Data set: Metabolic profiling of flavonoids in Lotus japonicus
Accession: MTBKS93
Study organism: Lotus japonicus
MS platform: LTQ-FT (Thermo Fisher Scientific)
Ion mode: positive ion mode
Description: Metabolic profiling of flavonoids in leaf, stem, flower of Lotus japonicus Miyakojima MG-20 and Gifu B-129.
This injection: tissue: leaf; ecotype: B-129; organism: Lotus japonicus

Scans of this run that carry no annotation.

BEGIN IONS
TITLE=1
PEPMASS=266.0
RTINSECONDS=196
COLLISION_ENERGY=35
249.1 100
END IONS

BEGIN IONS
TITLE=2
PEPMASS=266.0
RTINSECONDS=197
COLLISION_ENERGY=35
249.1 100
END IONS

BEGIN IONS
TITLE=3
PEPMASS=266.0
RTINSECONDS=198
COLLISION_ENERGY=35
249.0 100
END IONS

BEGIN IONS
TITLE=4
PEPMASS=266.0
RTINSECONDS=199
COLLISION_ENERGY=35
248.6 8
249.2 100
END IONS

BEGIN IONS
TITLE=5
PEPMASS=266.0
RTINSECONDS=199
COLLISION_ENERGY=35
249.1 100
END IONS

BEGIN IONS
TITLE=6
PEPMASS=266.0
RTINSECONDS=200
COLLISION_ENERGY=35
249.1 100
END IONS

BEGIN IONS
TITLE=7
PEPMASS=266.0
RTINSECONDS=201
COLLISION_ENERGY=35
249.1 100
END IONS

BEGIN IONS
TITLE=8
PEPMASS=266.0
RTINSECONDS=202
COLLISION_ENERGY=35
249.0 100
END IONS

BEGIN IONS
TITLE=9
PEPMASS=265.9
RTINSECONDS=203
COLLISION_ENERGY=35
249.1 100
END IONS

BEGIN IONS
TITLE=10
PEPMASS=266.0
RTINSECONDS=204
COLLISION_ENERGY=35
249.1 100
END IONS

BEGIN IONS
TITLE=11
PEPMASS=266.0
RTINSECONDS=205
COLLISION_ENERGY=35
249.0 100
END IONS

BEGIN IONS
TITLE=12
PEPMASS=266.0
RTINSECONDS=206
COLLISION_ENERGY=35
249.0 100
END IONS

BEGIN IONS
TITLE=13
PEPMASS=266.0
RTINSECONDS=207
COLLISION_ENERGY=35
249.1 100
END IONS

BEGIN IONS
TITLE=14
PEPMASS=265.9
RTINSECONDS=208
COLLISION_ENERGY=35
249.0 100
END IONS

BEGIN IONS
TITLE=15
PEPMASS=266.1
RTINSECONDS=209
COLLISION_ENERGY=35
249.1 100
END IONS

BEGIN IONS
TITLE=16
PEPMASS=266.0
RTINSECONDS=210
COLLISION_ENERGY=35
249.1 100
END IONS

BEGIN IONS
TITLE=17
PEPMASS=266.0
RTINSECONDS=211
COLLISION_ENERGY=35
249.1 100
END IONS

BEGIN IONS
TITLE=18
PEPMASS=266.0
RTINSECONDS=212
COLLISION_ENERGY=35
249.1 100
END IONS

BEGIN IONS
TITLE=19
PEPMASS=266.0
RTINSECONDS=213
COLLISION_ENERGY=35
249.0 100
END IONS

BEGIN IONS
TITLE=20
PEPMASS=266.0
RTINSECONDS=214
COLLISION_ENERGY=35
249.1 100
END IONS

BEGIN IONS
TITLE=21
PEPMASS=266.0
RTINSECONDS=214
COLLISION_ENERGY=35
249.0 100
END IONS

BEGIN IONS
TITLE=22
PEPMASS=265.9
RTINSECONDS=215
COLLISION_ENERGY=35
249.0 100
END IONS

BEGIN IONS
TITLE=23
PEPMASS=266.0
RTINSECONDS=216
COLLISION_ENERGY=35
249.1 100
END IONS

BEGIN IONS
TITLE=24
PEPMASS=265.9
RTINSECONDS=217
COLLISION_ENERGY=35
249.0 100
END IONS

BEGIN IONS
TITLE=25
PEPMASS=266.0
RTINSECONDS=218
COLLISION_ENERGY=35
249.1 100
END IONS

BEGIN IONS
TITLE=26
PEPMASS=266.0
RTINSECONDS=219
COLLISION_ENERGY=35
249.1 100
END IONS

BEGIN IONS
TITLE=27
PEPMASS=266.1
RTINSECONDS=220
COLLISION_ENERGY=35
249.0 100
END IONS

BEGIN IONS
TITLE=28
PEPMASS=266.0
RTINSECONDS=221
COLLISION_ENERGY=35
249.0 100
END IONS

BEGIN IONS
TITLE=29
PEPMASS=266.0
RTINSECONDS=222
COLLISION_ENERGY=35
249.0 100
END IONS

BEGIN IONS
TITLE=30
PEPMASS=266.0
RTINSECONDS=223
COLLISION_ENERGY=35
249.1 100
END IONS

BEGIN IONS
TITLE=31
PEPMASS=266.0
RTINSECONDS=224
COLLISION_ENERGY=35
249.0 100
END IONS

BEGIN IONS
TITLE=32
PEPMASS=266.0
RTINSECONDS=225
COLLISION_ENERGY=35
249.0 100
END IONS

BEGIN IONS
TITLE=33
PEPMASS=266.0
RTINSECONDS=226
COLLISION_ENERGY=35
249.1 100
END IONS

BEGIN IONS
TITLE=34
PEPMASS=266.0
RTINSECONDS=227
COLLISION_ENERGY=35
249.1 100
END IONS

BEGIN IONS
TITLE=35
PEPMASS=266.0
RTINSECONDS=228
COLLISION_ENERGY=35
249.1 100
END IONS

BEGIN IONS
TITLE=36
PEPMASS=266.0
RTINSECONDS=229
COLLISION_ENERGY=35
249.1 100
END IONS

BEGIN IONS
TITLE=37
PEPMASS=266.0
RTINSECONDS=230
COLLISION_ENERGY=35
249.0 100
END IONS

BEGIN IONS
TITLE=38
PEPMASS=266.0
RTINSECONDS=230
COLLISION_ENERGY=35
249.1 100
END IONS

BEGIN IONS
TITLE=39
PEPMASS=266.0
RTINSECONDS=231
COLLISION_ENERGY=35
249.2 100
END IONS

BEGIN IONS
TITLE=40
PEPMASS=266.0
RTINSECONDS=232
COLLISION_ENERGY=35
249.0 100
END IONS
